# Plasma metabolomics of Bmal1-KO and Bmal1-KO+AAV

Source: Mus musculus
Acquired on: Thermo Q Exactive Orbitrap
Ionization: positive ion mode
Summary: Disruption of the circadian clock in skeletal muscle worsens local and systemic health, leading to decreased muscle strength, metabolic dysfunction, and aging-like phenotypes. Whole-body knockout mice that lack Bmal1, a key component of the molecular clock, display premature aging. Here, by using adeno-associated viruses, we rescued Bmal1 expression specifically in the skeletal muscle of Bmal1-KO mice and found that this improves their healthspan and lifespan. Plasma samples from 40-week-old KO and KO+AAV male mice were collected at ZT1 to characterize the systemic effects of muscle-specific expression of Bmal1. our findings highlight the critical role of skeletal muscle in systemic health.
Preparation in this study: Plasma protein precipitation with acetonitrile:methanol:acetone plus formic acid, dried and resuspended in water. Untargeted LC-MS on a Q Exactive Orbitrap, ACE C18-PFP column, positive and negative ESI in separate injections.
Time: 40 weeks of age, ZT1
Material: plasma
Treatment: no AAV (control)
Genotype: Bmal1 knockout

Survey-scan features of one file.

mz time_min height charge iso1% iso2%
147.044 9.12 7.2e5 1 10 -
156.042 9.12 6.2e5 1 6 7
122.547 9.12 4.4e5 - - -
81.521 9.12 3.5e5 - - -
129.127 9.15 1.5e5 - - -
153.054 9.15 1.9e5 1 9 -
188.128 9.17 2.3e5 1 8 -
423.210 9.18 1.2e5 2 44 -
300.178 9.18 2.3e5 1 24 -
297.159 9.19 2.4e5 1 21 -
201.184 9.20 1.3e5 1 14 -
81.521 9.21 3.9e5 - - -
208.096 9.22 3.5e5 1 11 -
106.065 9.24 3.5e5 - - -
202.122 9.24 9.5e4 1 17 -
207.099 9.25 9.9e4 - - -
202.143 9.25 9.6e4 - - -
81.521 9.27 3.5e5 - - -
201.112 9.30 1.7e5 1 8 -
197.117 9.31 9.5e4 - - -
289.153 9.33 1.2e5 1 20 -
253.144 9.34 3.7e5 1 17 -
148.039 9.34 2.1e5 1 9 -
120.044 9.34 1.3e5 - - -
166.049 9.34 1.3e5 1 12 -
270.169 9.35 1.6e5 1 17 -
177.054 9.35 1.4e5 1 11 -
195.065 9.36 1.8e5 1 13 -
201.102 9.36 1.0e5 1 22 -
229.096 9.36 9.9e4 - - -
269.089 9.36 1.6e5 1 14 -
265.081 9.37 2.0e5 1 14 -
244.985 9.37 1.7e5 1 10 -
235.132 9.37 9.4e4 1 15 -
155.059 9.39 1.0e5 - - -
171.101 9.39 6.3e5 1 10 -
189.112 9.39 4.7e5 1 9 -
125.096 9.39 4.0e5 1 10 -
188.070 9.40 4.8e5 1 12 -
163.544 9.40 3.6e5 2 18 -
